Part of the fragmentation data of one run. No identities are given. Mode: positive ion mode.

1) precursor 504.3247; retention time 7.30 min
strong (>30%): 501.3739 504.3238
medium (5-30%): 109.0996 218.9211 230.0854 299.2032 300.1918 395.2336 420.2524 435.1632 436.1557 437.3013 439.2972 440.3198 468.3153 493.3423 501.8443 502.3574

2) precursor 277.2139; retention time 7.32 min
strong (>30%): 277.2151
medium (5-30%): 111.0102 221.1118 269.7101 270.9832 274.9092 275.1205 275.1997
weak (<5%): 273.1334

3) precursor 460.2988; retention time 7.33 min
strong (>30%): 460.3004
medium (5-30%): 269.1678 368.3920 449.8093 457.0436 457.3485 457.4437
weak (<5%): 196.1189 257.1227 263.1189 323.2539 332.0151 347.2660 371.3738 417.3283 418.2599 457.4054 458.3488

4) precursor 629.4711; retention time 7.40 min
strong (>30%): 299.1970 301.2080 353.2656
medium (5-30%): 218.0913 234.0784 258.2149 300.2036 304.2598 331.2028 349.2805 354.2683 355.2751 489.2633 489.7626 490.2490 626.3488 627.3952 627.9387

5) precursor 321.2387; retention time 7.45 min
strong (>30%): 321.2403
medium (5-30%): 106.0138 217.1256 224.8117 231.2190 233.1569 245.2285 255.1254 274.0649 274.1045 285.2241 319.1411 319.1766 319.2217 319.2593
weak (<5%): 152.0854

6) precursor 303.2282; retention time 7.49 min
strong (>30%): 303.2285
medium (5-30%): 107.0800 150.1330 153.0909 171.0434 181.1179 219.1744 219.2061 237.2212 245.2253 259.2396 260.2500 265.2279 283.2600 284.8914 299.1823 301.1583 301.2014

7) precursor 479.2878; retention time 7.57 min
strong (>30%): 479.2927
medium (5-30%): 157.1012 171.0667 177.1063 189.1577 255.1602 264.1753 268.3061 275.1068 276.0650 283.1771 295.1541 301.1648 341.1724 346.1718 409.1590 436.2652 438.2754

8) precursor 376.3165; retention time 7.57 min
strong (>30%): 376.3213
medium (5-30%): 117.0906 182.9572 240.8564 264.2658 277.1773 317.2059 319.1870 337.3123 374.2169 374.2685 374.2978
weak (<5%): 297.1406 301.2339 326.2195 337.1624 372.2060

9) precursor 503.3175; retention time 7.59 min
strong (>30%): 501.3678 503.3175
medium (5-30%): 126.0671 144.0764 226.9514 246.1391 283.2574 329.2279 345.2761 350.2831 370.2616 371.2274 412.2161 463.2761 500.2976 500.3822 501.2312 501.3039

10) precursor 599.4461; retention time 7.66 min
strong (>30%): 599.4477
medium (5-30%): 119.0869 262.1475 313.2293 339.2119 355.2248 397.1980 446.2949 499.9637 500.3287 531.2750 535.3888 567.3139 573.2312 596.7067 596.8234 596.8671 597.3578

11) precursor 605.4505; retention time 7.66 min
strong (>30%): 325.2089
medium (5-30%): 94.8733 123.0462 261.1044 272.2290 313.2111 314.7681 319.1761 325.3285 326.2152 326.2589 334.1721 559.3401 603.2228 603.4163 603.4308 603.5137 605.4479

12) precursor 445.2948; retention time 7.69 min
strong (>30%): 445.2978
medium (5-30%): 109.0995 116.9680 132.0427 169.0811 204.1173 303.2721 307.1978 313.1875 325.2067 337.3892 340.1843 366.1717 381.2010 396.3381 425.3432 443.3248 443.3569

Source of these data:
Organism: Homo sapiens
Acquired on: maXis
Preparation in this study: Skin swabs extracted in 50% ethanol, analysed by LC-MS/MS on a Bruker maXis qTOF.
Sample: time: day 6; material: facial skin swab
Study: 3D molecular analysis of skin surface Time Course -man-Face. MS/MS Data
